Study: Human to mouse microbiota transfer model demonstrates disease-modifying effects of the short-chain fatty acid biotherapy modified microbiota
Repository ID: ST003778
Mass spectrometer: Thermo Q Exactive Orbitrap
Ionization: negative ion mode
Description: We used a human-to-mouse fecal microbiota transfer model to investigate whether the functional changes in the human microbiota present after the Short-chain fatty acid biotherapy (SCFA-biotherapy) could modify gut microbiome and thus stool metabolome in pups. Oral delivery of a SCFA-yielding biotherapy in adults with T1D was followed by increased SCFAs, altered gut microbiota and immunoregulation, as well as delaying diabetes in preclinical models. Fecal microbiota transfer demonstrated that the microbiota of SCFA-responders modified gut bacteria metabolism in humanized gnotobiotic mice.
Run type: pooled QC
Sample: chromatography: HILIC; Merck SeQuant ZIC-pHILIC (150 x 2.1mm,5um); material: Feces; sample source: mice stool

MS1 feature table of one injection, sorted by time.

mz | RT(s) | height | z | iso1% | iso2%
282.0647 | 958 | 5.7e5 | - | - | -
263.0772 | 958 | 4.4e5 | - | - | -
390.1149 | 958 | 2.7e5 | - | - | -
218.0127 | 959 | 1.3e6 | 1 | 10 | -
181.0142 | 959 | 6.3e5 | - | - | -
204.9811 | 959 | 5.7e5 | - | - | -
259.1412 | 959 | 3.2e5 | - | - | -
349.1615 | 960 | 7.9e5 | 1 | 17 | -
322.0449 | 960 | 3.2e5 | - | - | -
228.0627 | 960 | 3.0e5 | - | - | -
160.0251 | 961 | 7.8e5 | - | - | -
195.0298 | 962 | 3.5e5 | - | - | -
305.0814 | 964 | 1.2e6 | - | - | -
228.1716 | 964 | 5.1e5 | - | - | -
205.0352 | 964 | 3.4e5 | - | - | -
265.0565 | 965 | 1.2e6 | 1 | 10 | 21
291.0722 | 965 | 1.2e6 | - | - | -
216.1353 | 965 | 1.0e6 | - | - | -
317.1467 | 965 | 5.3e5 | - | - | -
217.0355 | 965 | 4.6e5 | - | - | -
319.0658 | 965 | 2.8e5 | - | - | -
157.0141 | 965 | 2.7e5 | - | - | -
246.0731 | 966 | 4.1e5 | - | - | -
116.0174 | 966 | 3.4e5 | - | - | -
231.1350 | 966 | 3.4e5 | - | - | -
239.0339 | 966 | 3.1e5 | - | - | -
128.0175 | 966 | 2.7e5 | - | - | -
232.0284 | 967 | 1.4e6 | - | - | -
244.1414 | 967 | 4.2e5 | - | - | -
278.0340 | 967 | 3.0e5 | - | - | -
236.0234 | 968 | 5.1e5 | - | - | -
255.0508 | 968 | 4.9e5 | - | - | -
258.0617 | 969 | 1.0e6 | - | - | -
286.0605 | 969 | 9.0e5 | - | - | -
281.1256 | 969 | 5.2e5 | - | - | -
268.0858 | 969 | 3.8e5 | 1 | 31 | -
223.0458 | 970 | 1.3e6 | - | - | -
289.1398 | 970 | 6.7e5 | 1 | 14 | -
293.0461 | 970 | 5.9e5 | - | - | -
321.0873 | 970 | 5.3e5 | - | - | -
219.0621 | 970 | 4.8e5 | - | - | -
237.0075 | 970 | 4.8e5 | - | - | -
254.0339 | 970 | 2.8e5 | - | - | -
243.0621 | 970 | 2.7e5 | - | - | -
240.0513 | 970 | 1.4e6 | 1 | 12 | -
240.0185 | 970 | 1.0e6 | - | - | -
259.1296 | 970 | 2.8e5 | - | - | -
359.0618 | 971 | 1.2e6 | 1 | 15 | -
221.0125 | 971 | 4.2e5 | - | - | -
190.0357 | 971 | 2.8e5 | - | - | -
132.0666 | 972 | 8.0e5 | - | - | -
325.0775 | 972 | 3.2e5 | - | - | -
327.1569 | 973 | 5.3e5 | 1 | 23 | -
212.0223 | 973 | 3.3e5 | - | - | -
218.0669 | 974 | 9.0e5 | - | - | -
333.0593 | 974 | 6.2e5 | - | - | -
421.1399 | 974 | 4.4e5 | - | - | -
284.0235 | 974 | 3.1e5 | - | - | -
333.0826 | 975 | 8.3e5 | - | - | -
259.0458 | 976 | 2.0e6 | 1 | 9 | -
167.9971 | 976 | 1.6e6 | - | - | -
307.1146 | 976 | 4.3e5 | 1 | 18 | -
332.1462 | 977 | 1.2e6 | 1 | 13 | -
323.0618 | 977 | 5.3e5 | - | - | -
286.0790 | 977 | 3.5e5 | - | - | -
367.0876 | 978 | 6.5e5 | 1 | 16 | -
343.0892 | 978 | 5.5e5 | - | - | -
145.0617 | 978 | 2.7e5 | - | - | -
286.0027 | 979 | 1.6e6 | 1 | 13 | -
241.0123 | 979 | 2.9e5 | - | - | -
433.1813 | 980 | 6.1e5 | 1 | 29 | -
230.0304 | 981 | 1.9e6 | - | - | -
306.0825 | 981 | 4.2e5 | - | - | -
130.5247 | 982 | 3.7e5 | - | - | -
437.1412 | 983 | 4.4e5 | - | - | -
247.0306 | 983 | 4.3e5 | - | - | -
352.0883 | 984 | 1.0e6 | - | - | -
232.1302 | 984 | 4.0e5 | - | - | -
189.0040 | 985 | 7.0e5 | - | - | -
323.0808 | 985 | 6.8e5 | - | - | -
168.0301 | 985 | 6.8e5 | - | - | -
221.9720 | 985 | 5.2e5 | - | - | -
293.0994 | 985 | 5.2e5 | - | - | -
334.0782 | 985 | 2.9e5 | - | - | -
302.1468 | 985 | 2.7e5 | - | - | -
315.1311 | 986 | 1.1e6 | 1 | 17 | -
381.2140 | 986 | 8.6e5 | - | - | -
122.0247 | 986 | 6.6e5 | - | - | -
291.1195 | 986 | 3.0e5 | - | - | -
323.1458 | 987 | 7.6e5 | - | - | -
260.0343 | 988 | 1.4e6 | 1 | 11 | -
178.0720 | 989 | 2.0e6 | 1 | 7 | -
322.0777 | 989 | 2.0e6 | - | - | -
282.1069 | 989 | 3.2e5 | - | - | -
389.1318 | 991 | 3.9e5 | - | - | -
327.0833 | 992 | 2.8e6 | 1 | 16 | -
295.1297 | 992 | 8.3e5 | 1 | 18 | -
355.0895 | 992 | 4.7e5 | - | - | -
203.0672 | 993 | 8.8e5 | - | - | -
261.1455 | 993 | 8.8e5 | - | - | -
131.0349 | 993 | 6.5e5 | - | - | -
270.0734 | 993 | 4.8e5 | - | - | -
251.1399 | 994 | 4.4e5 | - | - | -
249.0073 | 994 | 2.8e5 | - | - | -
290.0879 | 995 | 2.2e6 | 1 | 13 | -
274.1407 | 995 | 1.1e6 | - | - | -
367.1983 | 995 | 1.0e6 | 1 | 23 | -
274.1047 | 995 | 9.1e5 | - | - | -
187.0247 | 995 | 5.8e5 | - | - | -
202.1196 | 995 | 5.3e5 | - | - | -
161.0091 | 995 | 5.2e5 | - | - | -
421.0981 | 995 | 3.9e5 | - | - | -
205.0175 | 995 | 3.8e5 | - | - | -
389.1673 | 995 | 5.4e5 | - | - | -
303.1316 | 995 | 2.9e5 | - | - | -
133.0235 | 995 | 2.8e5 | - | - | -
90.9712 | 997 | 1.8e6 | - | - | -
132.9956 | 997 | 4.5e5 | - | - | -
469.2033 | 997 | 3.4e5 | - | - | -
133.0279 | 997 | 3.4e5 | - | - | -
347.1099 | 997 | 3.2e5 | - | - | -
503.1613 | 998 | 2.4e6 | 1 | 21 | -
316.0794 | 1000 | 5.2e5 | 1 | 12 | -
89.0241 | 1001 | 2.8e5 | - | - | -
280.0128 | 1002 | 1.7e6 | 1 | 11 | 5
163.0248 | 1002 | 5.8e5 | - | - | -
139.5029 | 1002 | 5.0e5 | - | - | -
133.0059 | 1002 | 4.7e5 | 1 | 15 | -
133.0036 | 1003 | 4.3e5 | - | - | -
375.1518 | 1003 | 3.0e5 | - | - | -
260.0412 | 1004 | 6.2e5 | - | - | -
217.0050 | 1004 | 3.6e5 | - | - | -
133.0315 | 1004 | 3.5e5 | - | - | -
389.1595 | 1005 | 5.9e5 | - | - | -
133.0247 | 1005 | 4.0e5 | - | - | -
331.1262 | 1005 | 2.9e5 | - | - | -
167.0020 | 1005 | 2.8e5 | - | - | -
247.1298 | 1006 | 2.0e6 | 1 | 11 | -
193.0352 | 1006 | 2.0e6 | 1 | 8 | -
227.0197 | 1006 | 5.6e5 | 1 | 13 | -
273.0616 | 1006 | 1.5e6 | 1 | 11 | -
229.0463 | 1006 | 8.1e5 | 1 | 12 | -
160.9493 | 1006 | 3.7e5 | - | - | -
300.0394 | 1006 | 3.1e5 | - | - | -
218.1228 | 1007 | 7.0e5 | 1 | 10 | -
239.1015 | 1007 | 3.9e5 | - | - | -
300.0714 | 1010 | 4.2e5 | - | - | -
345.2142 | 1010 | 4.2e5 | 1 | 16 | -
194.9967 | 1011 | 1.6e6 | 1 | 6 | -
394.1838 | 1011 | 4.9e5 | - | - | -
279.0174 | 1012 | 1.4e6 | - | - | -
145.0141 | 1012 | 8.9e5 | - | - | -
351.0385 | 1012 | 5.4e5 | - | - | -
230.1256 | 1012 | 3.9e5 | - | - | -
284.0773 | 1013 | 4.1e5 | - | - | -
179.0560 | 1014 | 1.2e6 | 1 | 8 | -
446.1888 | 1014 | 3.2e5 | - | - | -
318.0949 | 1015 | 8.2e5 | 1 | 14 | -
544.1882 | 1015 | 4.6e5 | - | - | -
189.0515 | 1016 | 7.4e5 | - | - | -
253.0386 | 1018 | 1.7e6 | - | - | -
289.1518 | 1018 | 1.9e6 | 1 | 13 | -
287.0526 | 1018 | 7.8e5 | - | - | -
306.1131 | 1018 | 3.4e5 | - | - | -
360.1352 | 1018 | 3.4e5 | - | - | -
307.0716 | 1019 | 2.6e6 | - | - | -
277.1402 | 1019 | 6.6e5 | 1 | 15 | -
275.0885 | 1020 | 7.0e5 | - | - | -
217.0352 | 1020 | 6.0e5 | - | - | -
301.0559 | 1020 | 4.7e5 | - | - | -
455.1889 | 1020 | 4.2e5 | - | - | -
343.0888 | 1020 | 3.5e5 | - | - | -
317.1967 | 1020 | 2.9e5 | - | - | -
311.0437 | 1020 | 2.7e5 | - | - | -
397.2089 | 1021 | 4.9e5 | 1 | 24 | -
223.0458 | 1021 | 2.8e5 | - | - | -
263.1146 | 1023 | 8.2e5 | - | - | -
189.0040 | 1023 | 3.8e5 | - | - | -
233.1139 | 1023 | 3.6e5 | - | - | -
308.0755 | 1023 | 3.4e5 | - | - | -
433.1928 | 1023 | 3.1e5 | - | - | -
225.0993 | 1023 | 2.9e5 | - | - | -
317.1307 | 1024 | 2.0e6 | - | - | -
515.1247 | 1024 | 1.2e6 | - | - | -
317.2092 | 1024 | 8.7e5 | - | - | -
317.0962 | 1024 | 6.9e5 | - | - | -
317.0729 | 1024 | 5.1e5 | - | - | -
343.1454 | 1024 | 2.7e5 | - | - | -
243.0618 | 1025 | 6.8e5 | - | - | -
355.0924 | 1026 | 1.2e6 | - | - | -
345.1530 | 1026 | 3.0e5 | - | - | -
450.2092 | 1027 | 1.3e6 | - | - | -
635.2050 | 1027 | 6.4e5 | - | - | -
390.1448 | 1027 | 3.7e5 | - | - | -
259.0235 | 1027 | 3.4e5 | - | - | -
739.4971 | 1027 | 2.8e5 | - | - | -
579.2266 | 1027 | 2.7e5 | - | - | -
299.1362 | 1028 | 9.1e5 | 1 | 20 | -
317.1856 | 1028 | 9.1e5 | - | - | -
657.2818 | 1028 | 6.7e5 | - | - | -
389.1319 | 1028 | 3.5e5 | - | - | -
361.1116 | 1028 | 3.4e5 | - | - | -
210.9917 | 1028 | 3.2e5 | - | - | -
261.0726 | 1028 | 2.7e6 | 1 | 12 | -
267.0176 | 1028 | 8.2e5 | - | - | -
291.1559 | 1028 | 8.1e5 | 1 | 16 | -
317.0850 | 1028 | 7.5e5 | - | - | -
347.1210 | 1028 | 3.4e5 | - | - | -
320.1547 | 1028 | 3.0e5 | - | - | -
665.2140 | 1029 | 2.1e6 | 1 | 28 | -
389.1674 | 1029 | 9.8e5 | - | - | -
387.0600 | 1029 | 8.5e5 | - | - | -
375.1162 | 1029 | 4.4e5 | - | - | -
438.1247 | 1030 | 8.0e5 | 1 | 30 | -
116.9595 | 1030 | 4.7e5 | - | - | -
372.1052 | 1030 | 4.4e5 | - | - | -
130.0326 | 1030 | 2.9e5 | - | - | -
322.0776 | 1031 | 2.6e6 | 1 | 15 | -
400.1467 | 1031 | 8.4e5 | 1 | 17 | -
419.1773 | 1031 | 3.6e5 | - | - | -
336.0934 | 1032 | 6.1e5 | - | - | -
797.2562 | 1032 | 4.4e5 | 1 | 46 | -
317.2066 | 1032 | 3.7e5 | - | - | -
405.0708 | 1032 | 2.8e5 | - | - | -
333.1418 | 1033 | 5.8e5 | - | - | -
325.1072 | 1035 | 9.1e5 | 1 | 12 | -
380.0771 | 1035 | 5.1e5 | 1 | 18 | -
267.0295 | 1035 | 2.7e5 | - | - | -
191.0195 | 1036 | 6.2e5 | - | - | -
279.0540 | 1036 | 3.0e5 | - | - | -
451.1912 | 1037 | 8.8e5 | - | - | -
253.0023 | 1037 | 2.8e5 | - | - | -
304.0790 | 1037 | 2.7e5 | - | - | -
239.0560 | 1039 | 1.7e6 | - | - | -
276.0724 | 1040 | 1.1e6 | 1 | 14 | -
152.9862 | 1040 | 6.0e5 | - | - | -
356.0651 | 1040 | 3.1e5 | - | - | -
203.0561 | 1041 | 3.6e5 | - | - | -
827.2669 | 1042 | 9.5e5 | 1 | 32 | 10
185.0090 | 1042 | 5.6e5 | - | - | -
329.1325 | 1042 | 3.4e5 | 1 | 14 | -
423.1983 | 1042 | 2.8e5 | - | - | -
275.1361 | 1043 | 1.0e6 | 1 | 12 | -
959.3087 | 1043 | 3.1e5 | 1 | 45 | -
179.0560 | 1044 | 8.4e5 | 1 | 9 | -
226.0356 | 1044 | 5.9e5 | 1 | 12 | -
351.0979 | 1045 | 7.9e5 | 1 | 12 | -
461.1884 | 1045 | 6.9e5 | 1 | 22 | -
421.1586 | 1045 | 5.0e5 | - | - | -
289.1401 | 1045 | 3.0e5 | - | - | -
249.0073 | 1045 | 3.0e5 | - | - | -
182.9967 | 1046 | 5.6e5 | - | - | -
251.1400 | 1046 | 4.1e5 | 1 | 19 | -
307.0601 | 1046 | 3.8e5 | - | - | -
398.1925 | 1047 | 4.9e5 | - | - | -
411.1076 | 1047 | 4.3e5 | 1 | 20 | -
420.1555 | 1048 | 2.8e6 | - | - | -
989.3196 | 1050 | 4.0e5 | 1 | 45 | 20
278.0452 | 1051 | 4.7e5 | - | - | -
190.0507 | 1051 | 4.3e5 | 2 | 14 | -
335.0616 | 1052 | 3.4e5 | - | - | -
307.0126 | 1052 | 3.0e5 | - | - | -
424.1954 | 1054 | 3.3e5 | 1 | 24 | -
275.0886 | 1056 | 8.8e5 | - | - | -
456.1357 | 1058 | 7.4e5 | 1 | 20 | -
188.0200 | 1058 | 5.1e5 | - | - | -
258.0617 | 1058 | 3.5e5 | - | - | -
436.1936 | 1059 | 3.7e5 | 1 | 21 | -
236.0233 | 1060 | 1.3e6 | 1 | 8 | 4
319.1622 | 1061 | 2.0e6 | 1 | 14 | 3
213.0074 | 1061 | 9.0e5 | - | - | -
305.0336 | 1062 | 1.8e6 | 1 | 14 | 4
251.0229 | 1062 | 5.6e5 | - | - | -
333.1414 | 1062 | 4.4e5 | 1 | 16 | -
233.1142 | 1063 | 1.5e6 | 1 | 12 | 3
225.0856 | 1063 | 6.8e5 | 1 | 7 | -
270.0617 | 1064 | 3.0e5 | - | - | -
96.9696 | 1065 | 7.5e5 | - | - | -
261.0728 | 1065 | 4.5e5 | - | - | -
295.0490 | 1066 | 5.3e5 | 1 | 17 | -
260.1251 | 1069 | 2.9e5 | - | - | -
262.9938 | 1069 | 2.7e5 | - | - | -
205.0352 | 1070 | 4.8e5 | - | - | -
454.2053 | 1072 | 2.9e6 | 1 | 23 | -
377.1676 | 1072 | 4.6e5 | 1 | 16 | -
305.1468 | 1072 | 4.4e5 | 1 | 15 | -
358.0895 | 1072 | 2.7e5 | - | - | -
246.0618 | 1073 | 8.5e5 | 1 | 9 | -
369.0674 | 1075 | 7.1e5 | - | - | -
379.0926 | 1076 | 8.4e5 | - | - | -
237.0404 | 1077 | 1.0e6 | - | - | -
152.9862 | 1080 | 8.1e5 | - | - | -
178.9655 | 1080 | 7.1e5 | - | - | -
263.0409 | 1080 | 4.8e5 | - | - | -
225.0404 | 1080 | 3.6e5 | 1 | 13 | -
262.0567 | 1080 | 7.0e5 | 1 | 12 | -
274.0568 | 1081 | 4.9e5 | 1 | 13 | -
380.0765 | 1084 | 7.0e5 | 1 | 16 | -
479.1990 | 1085 | 1.6e6 | - | - | -
189.0880 | 1087 | 6.1e5 | 1 | 8 | -
225.0074 | 1088 | 1.6e6 | 1 | 8 | 6
199.9692 | 1089 | 1.3e6 | 1 | 4 | 9
243.0179 | 1090 | 1.4e6 | 1 | 6 | 5
480.2023 | 1090 | 3.6e5 | - | - | -
359.1244 | 1092 | 4.3e5 | - | - | -
339.0873 | 1092 | 3.0e5 | 1 | 14 | -
487.3053 | 1094 | 9.2e5 | 1 | 30 | 41
381.1081 | 1095 | 1.2e6 | 1 | 15 | 6
514.3243 | 1095 | 9.8e5 | - | - | -
96.9600 | 1097 | 1.4e6 | - | - | -
244.1665 | 1097 | 7.6e5 | 1 | 14 | -
168.9811 | 1100 | 1.4e6 | 1 | 4 | 5
357.1394 | 1100 | 7.6e5 | - | - | -
217.9763 | 1100 | 2.8e5 | - | - | -
740.4938 | 1104 | 3.0e5 | - | - | -
96.9600 | 1105 | 2.2e6 | - | - | -
241.0023 | 1105 | 5.9e5 | - | - | -
253.0022 | 1105 | 3.7e5 | 1 | 10 | -
154.0145 | 1106 | 2.8e5 | - | - | -
96.9696 | 1108 | 6.5e5 | - | - | -
244.0461 | 1108 | 6.3e5 | - | - | -
297.0645 | 1108 | 3.7e5 | - | - | -
189.0404 | 1109 | 3.0e5 | 1 | 15 | -
96.9695 | 1113 | 6.3e5 | - | - | -
205.0352 | 1115 | 5.5e5 | 1 | 8 | -
286.0235 | 1115 | 3.0e5 | - | - | -
268.0460 | 1118 | 4.8e5 | - | - | -
358.0893 | 1118 | 3.8e5 | 1 | 18 | -
337.0780 | 1118 | 2.8e5 | - | - | -
173.0090 | 1119 | 1.3e6 | 1 | 7 | -
281.0315 | 1120 | 6.5e5 | - | - | -
232.0456 | 1120 | 2.7e5 | - | - | -
111.0086 | 1121 | 5.4e5 | - | - | -
129.0192 | 1121 | 4.1e5 | - | - | -
279.0178 | 1122 | 1.4e6 | 1 | 10 | -
220.9760 | 1122 | 1.0e6 | - | - | -
182.9967 | 1122 | 9.7e5 | 1 | 4 | -
96.9694 | 1122 | 6.9e5 | - | - | -
301.0232 | 1123 | 5.7e5 | 1 | 9 | -
260.0409 | 1123 | 4.9e5 | - | - | -
198.9916 | 1123 | 4.6e5 | - | - | -
157.0141 | 1123 | 4.3e5 | - | - | -
222.9916 | 1123 | 3.6e5 | - | - | -
208.9760 | 1123 | 3.2e5 | - | - | -
88.9879 | 1125 | 8.6e5 | - | - | -
98.9558 | 1125 | 7.4e5 | - | - | -
285.0282 | 1125 | 6.4e5 | - | - | -
194.9273 | 1126 | 2.6e6 | - | - | -
152.9175 | 1126 | 9.1e5 | - | - | -
234.9916 | 1126 | 3.7e5 | - | - | -
390.1152 | 1126 | 3.5e5 | 1 | 19 | -
235.0458 | 1126 | 3.5e5 | - | - | -
549.2960 | 1126 | 3.1e5 | 1 | 43 | -
196.9233 | 1126 | 2.8e5 | - | - | -
118.9419 | 1127 | 2.4e6 | - | - | -
216.9091 | 1128 | 9.4e5 | - | - | -
158.9344 | 1129 | 4.4e5 | - | - | -
376.0996 | 1129 | 3.0e5 | - | - | -
355.0337 | 1130 | 3.6e5 | 1 | 15 | -
147.0298 | 1130 | 2.8e5 | - | - | -
264.0181 | 1132 | 3.6e5 | - | - | -
96.9696 | 1137 | 6.4e5 | - | - | -
139.9742 | 1138 | 3.5e5 | - | - | -
140.9662 | 1142 | 8.0e5 | - | - | -
238.9866 | 1146 | 3.0e5 | 1 | 9 | -
349.1614 | 1147 | 9.6e5 | 1 | 17 | -
317.0511 | 1147 | 7.8e5 | 1 | 15 | -
344.0733 | 1148 | 4.4e5 | 1 | 18 | 6
381.1082 | 1151 | 7.7e5 | 1 | 13 | 5
210.9917 | 1154 | 1.2e6 | 1 | 7 | 5
254.9815 | 1158 | 1.1e6 | 1 | 8 | -
261.0073 | 1161 | 1.2e6 | - | - | -
254.0128 | 1165 | 9.1e5 | 1 | 12 | 4
298.0237 | 1166 | 3.1e5 | 1 | 11 | -
317.1465 | 1169 | 5.4e5 | 1 | 15 | -
487.3052 | 1177 | 1.1e6 | - | - | -
168.9811 | 1177 | 1.0e6 | - | - | -
371.2182 | 1178 | 4.9e5 | - | - | -
231.9920 | 1178 | 2.9e5 | - | - | -
197.0091 | 1178 | 2.7e5 | - | - | -
302.0516 | 1181 | 1.5e6 | - | - | -
489.3026 | 1183 | 3.7e5 | 1 | 32 | -
96.9696 | 1184 | 6.0e5 | - | - | -
298.0236 | 1190 | 3.6e5 | - | - | -
320.9780 | 1192 | 2.7e5 | 1 | 11 | -
227.0196 | 1193 | 3.6e5 | 1 | 10 | -
514.3242 | 1199 | 1.3e6 | 1 | 28 | -
96.9696 | 1199 | 5.7e5 | - | - | -
740.4935 | 1199 | 3.5e5 | - | - | -
234.9917 | 1199 | 3.2e5 | 1 | 10 | -
313.1557 | 1200 | 3.7e5 | 1 | 22 | -
288.0360 | 1206 | 1.1e6 | 1 | 10 | 3
308.1543 | 1216 | 5.1e5 | 1 | 17 | -
261.0072 | 1219 | 1.3e6 | 1 | 12 | 5
385.0925 | 1219 | 9.6e5 | - | - | -
96.9696 | 1219 | 6.7e5 | - | - | -
231.9919 | 1219 | 5.3e5 | 1 | 9 | 5
96.9600 | 1222 | 1.3e6 | - | - | -
424.2297 | 1227 | 8.8e5 | 1 | 20 | 5
362.2294 | 1229 | 2.8e5 | 1 | 21 | -
